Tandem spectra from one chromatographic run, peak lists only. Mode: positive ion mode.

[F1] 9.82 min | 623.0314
strong (>30%): 540.005 623.030 558.012
medium (5-30%): 393.970 477.987 475.992 331.954 415.974 413.977 455.982 290.927 204.968 354.941 309.952 457.978 289.940 291.935 353.951 479.001 351.953
weak (<5%): 248.921 602.007 247.908 125.990 373.974 541.030 329.961 416.968 195.134 405.365 269.922 395.963 434.967 167.998 227.161 456.980

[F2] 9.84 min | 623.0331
strong (>30%): 540.005 623.033 476.000 558.015 393.970 477.986
medium (5-30%): 455.983 413.975 405.372 269.935 541.015 291.947 351.954 353.955 415.971 331.964 457.986 387.357 416.970 309.958 245.939 391.978 405.337 354.943 105.003 247.929 251.194 349.313 155.065 153.084 602.025 411.986 352.946 289.939 105.979 244.919

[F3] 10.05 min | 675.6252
strong (>30%): 675.632
medium (5-30%): 135.116 109.097 101.057 673.496 673.539 182.080 219.130 432.342 280.208 440.366 131.081 291.208 125.091 673.297
weak (<5%): 123.115

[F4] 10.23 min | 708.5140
strong (>30%): 495.263 607.387 551.327 439.204 663.452 664.460
medium (5-30%): 552.340 608.393 423.365 496.268 609.413 665.459 553.349 147.111 440.203 383.141 498.270 126.966 325.310 121.109 125.094 164.147 107.079 564.328 609.479 274.209 568.492 515.243

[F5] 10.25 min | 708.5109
strong (>30%): 495.262 551.327 607.389 663.452 552.330 496.269
medium (5-30%): 608.394 664.456 439.202 665.459 553.334
weak (<5%): 497.272 609.396 440.202

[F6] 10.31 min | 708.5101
strong (>30%): 495.263 551.327 607.388 552.334 663.454
medium (5-30%): 496.271 439.201 608.390 664.455 609.401
weak (<5%): 440.207 497.264

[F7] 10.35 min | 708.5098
strong (>30%): 495.265 551.328 607.394
medium (5-30%): 496.271 663.456 552.336 608.388 439.207 664.453 553.336 265.175 421.346 383.145 423.348 189.158 440.211 208.010 609.476 161.130 231.135 314.288 706.530 213.127
weak (<5%): 224.179 609.383

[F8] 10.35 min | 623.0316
strong (>30%): 540.005 623.033
medium (5-30%): 558.010 477.985 415.971 455.984 475.990 393.965 413.971 267.942 541.007 351.973 287.941 457.984 456.992 373.959 394.976 245.939 292.921 107.085 621.500 331.950 248.979 250.907 269.943 476.997 496.008 520.007
weak (<5%): 223.967 274.933 127.992 270.982 333.954 147.070 542.003 350.976

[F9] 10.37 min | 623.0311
strong (>30%): 540.008 623.034 477.987 393.968
medium (5-30%): 455.990 413.977 558.014 475.984 415.975 558.038 351.959 331.961 478.978 333.948 287.942 373.963 541.015 162.047 391.987 204.971 416.955 559.023 353.958 395.963 352.942 247.991 246.987 394.967 621.518 349.959 248.921 371.967 291.948
weak (<5%): 372.963 245.927 239.144

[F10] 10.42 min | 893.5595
strong (>30%): 539.240
medium (5-30%): 540.241 615.257 893.557 616.261 541.252 583.229
weak (<5%): 538.233 614.238

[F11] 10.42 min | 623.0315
strong (>30%): 623.031 540.005 477.986 558.017
medium (5-30%): 455.989 475.994 541.009 125.988 415.974 413.977 373.958 351.959 289.943 393.960 264.936 478.997 394.971 300.305 411.984 189.953 332.957 476.995 391.966 559.031 334.937 352.027 621.486 232.930 621.420 290.005 342.324 330.019 266.934 414.988 204.980 157.089

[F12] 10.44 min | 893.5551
strong (>30%): 539.242 540.246
medium (5-30%): 615.259 893.562 616.258 541.245 611.247 583.224
weak (<5%): 889.562

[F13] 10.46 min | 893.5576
strong (>30%): 539.240 540.244 615.256 893.554
medium (5-30%): 611.256 616.266 541.245 890.554
weak (<5%): 583.226 551.231 612.257

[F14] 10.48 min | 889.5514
strong (>30%): 539.241
medium (5-30%): 615.260 611.249 593.274 889.558 540.247 594.281 551.235 592.266 616.253
weak (<5%): 533.244 887.556 552.224 612.259 610.244 591.261 609.272

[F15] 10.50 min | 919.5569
strong (>30%): 919.559 578.288 563.271 622.273 901.549 506.267 902.556
medium (5-30%): 604.271 579.287 591.252 477.260 531.237 491.250 564.261 635.276 518.236 536.238 623.280 917.536 537.246 651.283 903.554 608.262 609.274 448.221 565.260 519.289 590.245 639.284 605.278 492.255 519.232 507.271 550.253 593.262 549.247

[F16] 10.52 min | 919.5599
strong (>30%): 919.563 578.290 622.279 579.293 901.553 506.267 563.262
medium (5-30%): 536.240 591.263 902.557 518.232 535.244 564.270 903.554 507.275 623.286 477.267 491.242 639.276 604.268 519.275 478.268 504.241 609.271 652.284 592.271 593.280 917.582 492.249 651.284 580.285 610.284 476.258 537.247 475.216 607.260

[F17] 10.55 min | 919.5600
strong (>30%): 919.562 578.291 622.281
medium (5-30%): 518.228 639.286 521.258 901.550 591.250 902.588 506.266 579.293 651.278 604.271 579.267 903.569 491.240 520.241 565.249 477.266 550.256 535.253 564.278 645.228 593.290 504.230 917.578 609.289 580.322 640.275 478.263 536.233 605.271 607.239 562.258 623.283 536.268

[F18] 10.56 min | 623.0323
strong (>30%): 623.033 540.007 477.989 558.019 475.995
medium (5-30%): 413.979 393.970 415.973 455.989 287.953 290.924 311.948 541.000 351.963 621.416 329.955 247.930 331.955 602.021 190.967 356.955 213.967 269.929 289.944 352.947 191.025 457.988 266.012 558.999 241.947 391.980 269.994 333.945 371.959 373.963 292.917

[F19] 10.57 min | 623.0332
strong (>30%): 540.004 623.029 477.989 393.974
medium (5-30%): 455.988 475.988 558.019 413.970 351.958 331.956 289.940 287.943 621.395 371.972 291.945 541.005 243.951 457.976 415.975 416.945 354.940 267.937 288.926 245.939 333.940 395.968 281.289 227.983 602.015 137.088 99.991
weak (<5%): 250.919 265.936 269.927 274.929 539.956

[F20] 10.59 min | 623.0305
strong (>30%): 623.035 540.002
medium (5-30%): 477.991 558.016 393.971 475.996 541.015 415.971 413.979 351.959 331.956 455.986 457.980 125.989 186.961 352.955 456.989 289.944 373.960 290.924 621.416 269.934 477.002 620.401 244.924 224.981 165.087 416.969 354.941 190.971 209.967
weak (<5%): 433.970 267.936 562.300 334.899 478.968

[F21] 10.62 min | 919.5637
strong (>30%): 591.259 592.262 919.557
medium (5-30%): 917.574 677.293 639.291 607.250 678.298 559.238 531.232 579.267 608.259 158.964 532.240 639.237 885.555 560.247 580.274 651.284 679.311 477.286 640.290 565.235 916.553 518.230 155.067 179.180 519.233 903.707 521.244 607.294 569.210 590.221 669.524 536.233 576.285

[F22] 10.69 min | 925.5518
strong (>30%): 925.545 542.226 628.258 627.260
medium (5-30%): 539.240 551.243 569.209 597.245 645.225 908.544 543.233 907.537 537.224 555.237 629.245 527.203 541.228 540.235 923.538 598.253 921.544 552.241 501.250 542.415 583.266 599.248 571.259 591.261 629.283 613.261 570.204 239.157 571.301 615.253 395.216 511.256

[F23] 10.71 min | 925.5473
strong (>30%): 925.547 628.265 542.227 627.261
medium (5-30%): 907.532 908.531 543.227 629.272 527.203 539.234 597.250 657.264 551.242 541.220 570.259 537.221 555.236 538.238 569.210 615.254 923.573 614.256
weak (<5%): 909.552 631.249 568.249 923.514 599.258 910.544 627.193 540.260 599.224 893.517 528.256 229.073 598.253 646.242

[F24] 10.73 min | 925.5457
strong (>30%): 925.547 628.263 542.227 627.259 597.247 907.543 543.228
medium (5-30%): 908.548 629.265 527.202 541.224 539.243 909.541 551.240 544.239 528.211 569.250 538.232 555.236 552.239 598.251 537.222 658.263 910.552 657.264 600.259 595.229 355.069 614.241 725.335 556.237 583.278 540.257 656.247 585.247 630.269

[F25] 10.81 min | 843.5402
strong (>30%): 565.241 503.243 566.249
medium (5-30%): 522.250 504.246 843.546 567.249 521.240 215.139
weak (<5%): 762.509 267.197 501.238 564.228 477.282 327.238 417.330 492.211 421.244 169.121 227.130 470.376

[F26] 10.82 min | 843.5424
strong (>30%): 565.249 503.244 566.248
medium (5-30%): 504.235 521.254 567.250 568.255 505.249 843.544
weak (<5%): 491.204 477.263 416.362 522.267 405.343 491.382 179.136 325.190

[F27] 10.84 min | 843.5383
strong (>30%): 565.246 503.246 566.246
medium (5-30%): 521.256 504.245 567.243 522.265 843.541 505.253 491.217
weak (<5%): 477.257 564.247 537.248 187.027 503.693 799.584

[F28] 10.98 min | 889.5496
strong (>30%): 593.242 594.242 611.249
medium (5-30%): 612.249 887.564 533.217 561.216 534.218 595.237 889.540 613.257 610.245 551.215 871.572 827.558 592.275
weak (<5%): 461.198 190.905 550.222 562.217 554.235 611.912 609.269

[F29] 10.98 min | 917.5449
strong (>30%): 639.245 552.239 621.234
medium (5-30%): 640.249 579.226 595.255 535.229 517.223 553.240 899.521 900.531 622.242 536.234 547.236 641.254 561.217 620.218 611.249 580.229 619.218 607.273 551.225 503.239 902.535 546.222 558.214 565.248 612.263 516.197
weak (<5%): 581.270 515.192 593.237 581.230 518.232 589.237 540.167

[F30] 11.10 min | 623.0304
strong (>30%): 540.006 623.038 477.985 455.984 393.972
medium (5-30%): 331.952 415.969 558.013 413.970 246.926 475.991 289.941 351.959 288.928 349.958 371.968 325.142 291.935 245.935 226.977 206.975 457.993 401.003 307.263 541.007 340.357 558.052 559.017 271.932 184.971 125.993 391.978 283.256 290.926 376.949 282.273

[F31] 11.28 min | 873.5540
strong (>30%): 595.256 535.234 873.552
medium (5-30%): 596.258 594.250 536.237 597.270
weak (<5%): 593.285 503.231 533.260 537.251 595.191

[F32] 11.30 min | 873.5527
strong (>30%): 595.253 535.233 873.556 596.257
medium (5-30%): 594.248 536.234 597.265 537.245
weak (<5%): 871.570

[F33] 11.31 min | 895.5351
strong (>30%): 541.220 542.225
medium (5-30%): 617.238 895.538 618.240 543.234 619.244
weak (<5%): 616.232

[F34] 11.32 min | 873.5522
strong (>30%): 595.255 535.235 873.553
medium (5-30%): 594.250 596.257 536.237 597.264

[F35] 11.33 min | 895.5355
strong (>30%): 541.221 542.224 617.238
medium (5-30%): 895.536 618.230 543.204 540.234 891.586
weak (<5%): 619.239 541.120 541.495 585.031 101.000 536.272 540.184

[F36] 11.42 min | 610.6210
strong (>30%): 282.276 310.308 327.333 311.311 299.302 283.280
medium (5-30%): 309.326 281.296 565.567 566.575 300.317 328.335 312.318 133.063 135.967
weak (<5%): 125.091 177.091 115.959

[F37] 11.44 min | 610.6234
strong (>30%): 310.308 282.277 327.336 299.303
medium (5-30%): 311.310 281.293 309.324 283.281 565.565 300.308 328.344 566.566 312.319
weak (<5%): 284.284 210.143

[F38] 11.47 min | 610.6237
strong (>30%): 282.276 310.310 327.333 299.303
medium (5-30%): 281.291 309.325 311.312 283.280 565.566 300.307 328.335

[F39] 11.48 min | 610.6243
strong (>30%): 282.278 310.309 299.303 327.336
medium (5-30%): 309.325 281.291 311.314 283.280 300.303 565.566 328.337
weak (<5%): 566.570 312.314

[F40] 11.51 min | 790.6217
strong (>30%): 722.625 723.626 420.266
medium (5-30%): 724.628 421.268 120.983 146.018
weak (<5%): 135.112

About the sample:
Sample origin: Atta texana
Acquired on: maXis
Sample: method: C18 reversed phase LC, maXis Q-TOF, ESI positive; material: fungus garden; extract: dichloromethane-methanol (2:1); setting: fungus garden layer B
Dataset: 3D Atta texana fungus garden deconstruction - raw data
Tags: Atta texana, Fungus-growing Atta texana
Repository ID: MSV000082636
